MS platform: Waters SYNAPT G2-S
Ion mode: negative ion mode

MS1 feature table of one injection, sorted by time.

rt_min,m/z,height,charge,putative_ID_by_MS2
3.57,185.082,4.1e3,-,
3.57,495.222,3.9e3,-,
3.57,347.170,3.6e3,-,
3.57,248.990,3.1e3,-,
3.57,258.135,2.5e3,-,
3.63,269.150,2.4e4,-,
3.63,387.201,1.1e4,1,
3.63,394.095,6.2e3,-,
3.63,245.140,2.7e3,-,
3.71,243.123,1.2e4,-,
3.71,207.064,7.0e3,-,
3.71,265.105,3.5e3,-,
3.76,361.149,5.1e4,1,
3.76,383.131,1.3e4,1,
3.76,447.222,9.1e3,1,
3.76,383.170,6.5e3,-,
3.76,343.139,5.7e3,-,
3.76,413.108,4.7e3,-,
3.76,253.107,3.1e3,-,
3.76,405.175,2.9e3,-,
3.76,171.102,2.6e3,-,
3.85,385.168,7.1e4,1,
3.85,459.149,5.2e4,1,
3.85,481.131,1.9e4,1,
3.85,445.206,7.1e3,1,
3.85,527.113,7.0e3,-,
3.85,283.118,4.9e3,-,
3.85,239.128,2.9e3,-,
3.85,335.134,2.3e3,-,
3.90,449.201,1.4e4,1,
3.90,377.144,4.4e3,1,
3.90,289.165,3.6e3,-,
3.90,471.183,3.2e3,-,
3.90,263.090,2.6e3,-,
3.90,325.093,2.5e3,-,
3.90,197.118,2.3e3,-,
3.96,359.133,3.0e4,1,C16H23O9-
3.96,183.103,1.6e4,-,
3.96,396.111,1.1e4,-,
3.96,197.082,9.5e3,-,
3.96,457.134,5.6e3,1,
3.96,533.161,5.2e3,-,
3.96,107.050,5.1e3,-,
3.96,427.121,4.1e3,1,
3.96,473.128,3.9e3,-,
3.96,499.215,2.9e3,-,
3.96,227.129,2.4e3,-,
4.04,151.040,2.5e4,-,
4.04,217.017,1.1e4,-,C8H9O5S-
4.04,217.144,4.1e3,-,
4.04,479.115,2.4e3,1,
4.10,231.033,2.4e4,-,C9H11O5S-
4.10,383.170,1.4e4,-,
4.10,540.210,6.3e3,-,
4.10,401.180,5.5e3,-,
4.10,245.139,3.5e3,-,
4.10,287.149,3.0e3,-,
4.10,451.157,3.0e3,-,
4.10,343.085,2.8e3,-,
4.18,265.108,1.9e4,-,
4.18,394.096,4.0e3,-,
4.18,413.217,3.1e3,-,
4.18,375.165,2.9e3,-,
4.24,187.097,7.0e4,1,C9H15O4-
4.24,209.079,3.4e4,1,C9H14NaO4-
4.24,125.097,1.3e4,-,
4.24,447.186,6.1e3,1,
4.24,277.066,4.3e3,-,
4.24,241.108,3.4e3,-,
4.24,382.059,3.4e3,-,
4.24,481.242,2.9e3,-,
4.32,485.164,8.1e4,1,
4.32,396.111,3.1e4,1,
4.32,427.196,1.7e4,1,
4.32,433.205,4.0e3,-,
4.32,179.071,3.3e3,-,
4.32,495.183,2.5e3,1,
4.32,399.128,2.4e3,1,
4.38,411.201,4.2e3,1,
4.38,431.191,2.4e3,1,
4.43,364.048,3.0e4,1,
4.43,455.189,8.2e3,-,
4.43,183.102,4.3e3,-,
4.43,243.123,3.4e3,-,
4.43,475.216,3.0e3,-,
4.43,153.092,2.8e3,-,
4.51,269.150,9.3e5,1,C13H21N2O4-
4.51,337.137,3.0e4,-,
4.51,491.129,2.0e4,-,
4.51,251.139,1.7e4,-,
4.51,145.062,1.6e4,-,
4.51,513.110,4.0e3,-,
4.51,389.144,3.1e3,-,
4.51,405.124,2.7e3,-,
4.57,345.155,4.1e6,1,
4.57,691.315,1.1e6,1,
4.57,405.175,2.3e5,-,
4.57,485.164,3.8e4,-,
4.57,637.292,3.3e4,-,
4.57,445.079,1.4e4,-,
4.57,361.149,1.3e4,1,
4.57,368.079,1.2e4,-,
4.57,361.186,6.1e3,-,
4.57,327.143,4.7e3,-,
4.57,385.185,3.7e3,-,
4.57,285.134,3.7e3,-,
4.57,385.168,3.0e3,-,
4.65,245.139,1.3e4,-,C12H21O5-
4.65,201.022,1.2e4,-,
4.65,385.146,1.2e4,-,
4.65,137.024,7.7e3,-,
4.65,425.143,7.4e3,-,
4.65,495.220,4.1e3,-,
4.65,227.129,2.4e3,-,
4.65,507.146,2.3e3,-,
4.71,383.152,4.5e4,-,
4.71,427.157,2.0e4,1,
4.71,411.128,4.4e3,-,
4.71,495.144,3.3e3,-,
4.71,425.180,3.0e3,-,
4.71,231.124,2.5e3,-,
4.79,387.071,1.5e4,-,
4.79,269.139,5.5e3,-,
4.79,363.165,4.7e3,-,
4.79,267.122,3.7e3,-,
4.79,449.201,3.0e3,-,
4.79,521.186,2.8e3,-,
4.85,345.155,1.9e6,1,C16H25O8-
4.85,389.090,1.1e5,-,
4.85,413.141,6.8e4,1,
4.85,781.283,1.1e4,-,
4.85,433.112,6.5e3,1,
4.85,481.129,6.1e3,1,
4.85,444.071,3.9e3,-,
4.85,465.107,3.4e3,-,
4.85,549.115,3.4e3,1,
4.85,429.109,2.9e3,-,
4.85,403.113,2.5e3,1,
4.85,490.076,2.3e3,-,
4.91,329.069,7.6e3,-,
4.91,393.238,3.5e3,-,
4.99,398.126,4.3e4,1,
4.99,363.082,1.5e4,-,
4.99,381.136,9.6e3,-,
4.99,383.169,5.0e3,-,
4.99,199.097,4.1e3,-,
4.99,283.118,2.9e3,-,
5.05,543.279,6.6e3,-,
5.05,513.232,5.8e3,1,
5.05,477.212,4.2e3,-,
5.05,481.242,4.1e3,-,
5.13,425.180,1.4e4,-,
5.13,229.017,1.2e4,1,
5.13,318.133,5.5e3,1,
5.13,433.206,5.4e3,1,
5.13,149.060,2.4e3,-,
5.13,493.166,2.4e3,1,
5.18,477.101,1.2e5,1,C22H21O12-
5.18,499.083,2.9e4,1,
5.18,455.153,2.1e4,1,
5.18,243.123,1.8e4,-,
5.18,265.105,7.7e3,-,
5.18,199.133,7.0e3,-,
5.18,360.237,6.4e3,-,
5.18,263.128,3.9e3,-,
5.18,301.070,2.7e3,-,
5.18,441.173,2.3e3,-,
5.18,635.057,2.2e3,-,
5.18,361.148,2.2e3,-,
5.26,396.110,4.9e3,-,
5.26,567.069,4.6e3,-,
5.26,425.143,3.2e3,1,
5.26,413.215,2.4e3,-,
5.26,239.091,2.2e3,-,
5.32,174.956,3.2e3,-,
5.38,385.184,4.8e3,1,
5.38,485.163,3.7e3,-,
5.38,310.074,2.4e3,-,
5.46,405.173,1.2e4,-,
5.46,273.169,7.7e3,1,
5.46,112.985,3.8e3,-,
5.46,381.116,3.1e3,-,
5.46,385.166,2.6e3,-,
5.52,355.101,2.0e4,-,
5.52,409.184,8.9e3,-,
5.52,199.097,7.8e3,-,
5.52,221.079,6.3e3,-,
5.52,320.152,3.0e3,-,
5.60,543.278,8.3e4,-,
5.60,541.262,3.6e3,-,
5.60,612.266,3.1e3,-,
5.66,339.107,3.7e5,-,
5.66,439.158,1.5e5,1,
5.66,473.142,6.5e4,-,
5.66,113.024,2.8e4,1,
5.66,461.140,2.7e4,-,
5.66,175.024,2.4e4,-,
5.66,142.066,1.0e4,-,
5.66,394.095,4.7e3,-,
5.66,449.200,2.6e3,-,
5.74,243.033,5.6e5,-,
5.74,163.076,1.6e4,-,
5.74,377.180,6.7e3,1,
5.74,155.108,4.9e3,-,
5.79,347.171,4.6e4,1,
5.79,213.023,1.5e4,1,
5.79,400.143,1.3e4,1,
5.79,383.170,1.1e4,-,
5.79,385.186,8.2e3,-,
5.79,415.157,6.6e3,-,
5.85,427.159,2.1e4,-,
5.85,245.139,2.8e3,-,
5.93,198.113,7.1e4,-,
5.93,243.123,1.7e4,-,
5.93,396.111,1.3e4,1,
5.93,401.180,1.2e4,1,
5.93,318.137,5.2e3,-,
5.93,199.134,4.5e3,-,
5.99,541.263,2.7e5,1,
5.99,199.097,3.6e4,-,
5.99,345.155,3.3e4,1,
5.99,609.250,2.1e4,-,
5.99,449.201,7.7e3,-,
5.99,537.232,5.8e3,-,
5.99,461.202,5.6e3,-,
5.99,413.142,5.5e3,-,
5.99,458.182,3.1e3,-,
6.07,297.133,4.5e4,-,C15H21O6-
6.07,445.206,3.8e4,1,
6.07,387.165,3.8e4,-,
6.07,317.123,2.0e4,1,
6.07,429.211,1.2e4,1,
6.07,479.227,1.1e4,1,
6.07,363.202,1.0e4,-,
6.07,409.147,6.2e3,-,
6.07,259.181,5.2e3,-,
6.07,269.176,2.6e3,-,
6.07,425.143,2.2e3,-,
6.13,411.201,3.2e5,1,C21H31O8-
6.13,383.152,2.5e5,1,
6.13,431.226,6.9e4,1,
6.13,201.113,5.0e4,-,
6.13,479.188,1.7e4,-,
6.13,439.159,1.2e4,-,
6.13,223.095,1.1e4,-,
6.13,407.190,1.1e4,1,
6.13,453.174,9.8e3,1,
6.13,585.289,7.9e3,-,
6.13,389.216,5.2e3,-,
6.13,499.213,4.1e3,-,
6.13,403.159,4.1e3,-,
6.13,246.074,2.9e3,-,
6.13,535.179,2.5e3,-,
6.21,539.248,7.0e5,1,
6.21,431.190,8.0e4,1,
6.21,354.101,7.7e4,-,
6.21,607.234,1.3e4,-,
6.21,387.201,1.1e4,-,
6.21,507.207,9.7e3,-,
6.21,179.107,8.9e3,-,
6.21,361.149,7.9e3,-,
6.21,489.194,6.1e3,-,
6.21,403.195,5.0e3,-,
6.21,447.222,4.0e3,-,
6.27,425.180,9.5e4,1,
6.27,462.175,7.4e4,1,
6.27,389.180,4.5e4,-,
6.27,410.126,3.6e4,-,
6.27,548.305,2.0e4,-,
6.27,385.167,1.9e4,-,
6.27,509.273,1.4e4,-,
6.27,267.123,6.4e3,-,
6.27,503.247,3.9e3,1,
6.27,453.172,3.7e3,-,
6.27,437.144,2.5e3,-,
6.33,541.263,3.8e5,-,
6.33,433.206,2.8e5,1,C20H33O10-
6.33,213.113,3.4e4,-,
6.33,455.188,2.6e4,1,
6.33,525.268,2.3e4,1,
6.33,483.258,1.7e4,-,
6.33,273.170,1.5e4,-,
6.33,448.161,8.8e3,-,
6.33,388.168,7.5e3,-,
6.33,455.152,5.1e3,-,
6.33,235.095,5.1e3,-,
6.33,475.216,4.9e3,-,
6.33,211.134,4.8e3,-,
6.33,405.175,2.8e3,-,
6.41,352.085,2.5e6,-,C16H18NO6S-
6.41,272.128,5.5e5,-,
6.41,327.144,2.7e4,1,
6.41,319.139,9.8e3,-,
6.41,520.217,4.7e3,-,
6.41,415.232,4.2e3,-,
6.41,271.120,3.7e3,-,
6.41,346.169,3.6e3,-,
6.41,469.169,3.1e3,-,
6.41,359.170,2.4e3,-,
6.41,520.176,2.4e3,-,
6.47,481.242,2.9e5,1,C25H37O9-
6.47,366.100,4.8e4,1,
6.47,193.090,3.9e4,-,
6.47,422.126,3.0e4,-,
6.47,341.123,2.2e4,1,
6.47,183.103,1.3e4,-,
6.47,549.229,1.3e4,1,
6.47,477.232,9.0e3,1,
6.47,165.092,7.6e3,-,
6.47,507.222,5.8e3,-,
6.47,409.110,3.7e3,-,
6.47,463.197,2.9e3,-,
6.47,685.269,2.7e3,-,
6.56,343.139,8.0e4,1,
6.56,429.175,4.6e4,1,
6.56,175.025,3.2e4,1,
6.56,385.168,2.8e4,-,
6.56,474.175,2.6e4,1,
6.56,113.024,2.6e4,1,
6.56,167.108,1.3e4,-,
6.56,383.152,1.3e4,-,
6.56,629.351,1.2e4,1,
6.56,225.113,1.2e4,-,
6.56,411.126,1.2e4,-,
6.56,439.159,1.1e4,-,
6.56,427.159,6.3e3,-,
6.56,425.145,5.8e3,-,
6.56,463.252,5.3e3,-,
6.56,440.171,5.1e3,-,
6.56,709.265,3.6e3,-,
6.56,377.217,3.5e3,-,
6.56,485.237,3.2e3,-,
6.56,417.175,3.1e3,-,
6.56,255.159,2.9e3,-,
6.56,531.278,2.3e3,-,
6.61,411.201,3.1e5,1,
6.61,389.180,1.0e5,1,
6.61,464.300,6.5e4,-,
6.61,329.160,4.4e4,1,C16H25O7-
6.61,479.226,3.8e4,1,
6.61,640.331,3.1e4,-,
6.61,369.173,2.7e4,-,
6.61,443.191,2.0e4,-,
6.61,509.273,1.7e4,-,
6.61,479.189,1.5e4,-,
6.61,505.263,1.3e4,1,
6.61,624.335,1.0e4,-,
6.61,523.252,9.5e3,-,
6.61,581.257,7.7e3,-,
6.61,627.336,7.4e3,-,
6.61,231.051,3.7e3,-,
6.61,533.294,3.6e3,-,
6.61,387.238,3.5e3,-,
6.61,397.147,3.1e3,-,
6.61,532.285,2.9e3,-,
6.61,430.214,2.7e3,-,
6.61,547.214,2.7e3,-,
6.61,427.232,2.5e3,-,
6.70,622.321,4.2e4,-,
6.70,270.113,3.0e4,-,
6.70,300.127,1.4e4,-,
6.70,567.279,1.1e4,1,
6.70,364.085,9.9e3,-,
6.70,413.180,8.9e3,1,
6.70,319.139,8.8e3,-,
6.70,581.294,8.3e3,1,
6.70,467.190,7.7e3,-,
6.70,643.367,7.5e3,1,
6.70,409.185,6.1e3,1,
6.70,488.190,5.5e3,-,
6.70,331.139,5.1e3,-,
6.70,280.621,4.4e3,2,
6.70,483.184,4.2e3,-,
6.70,215.128,3.3e3,-,
6.70,237.112,3.0e3,-,
6.70,365.123,2.9e3,-,
6.70,367.211,2.3e3,-,
6.70,469.205,2.2e3,-,
6.76,583.310,4.7e4,1,C30H47O11-
6.76,427.196,3.4e4,1,
6.76,527.249,2.9e4,-,
6.76,227.129,1.4e4,-,
6.76,525.267,1.4e4,-,
6.76,532.311,1.3e4,-,
6.76,527.283,1.3e4,1,
6.76,511.253,1.1e4,1,
6.76,249.112,1.1e4,-,
6.76,674.319,6.7e3,-,
6.76,605.292,5.9e3,-,
6.76,462.285,5.4e3,1,
6.76,162.023,4.8e3,-,
6.76,437.178,4.4e3,-,
6.76,405.212,3.7e3,-,
6.76,425.217,3.5e3,-,
6.76,495.183,3.4e3,-,
6.76,557.294,2.4e3,-,
6.82,435.222,1.3e5,1,
6.82,481.206,8.8e4,-,
6.82,457.205,1.7e4,1,
6.82,225.113,1.5e4,-,
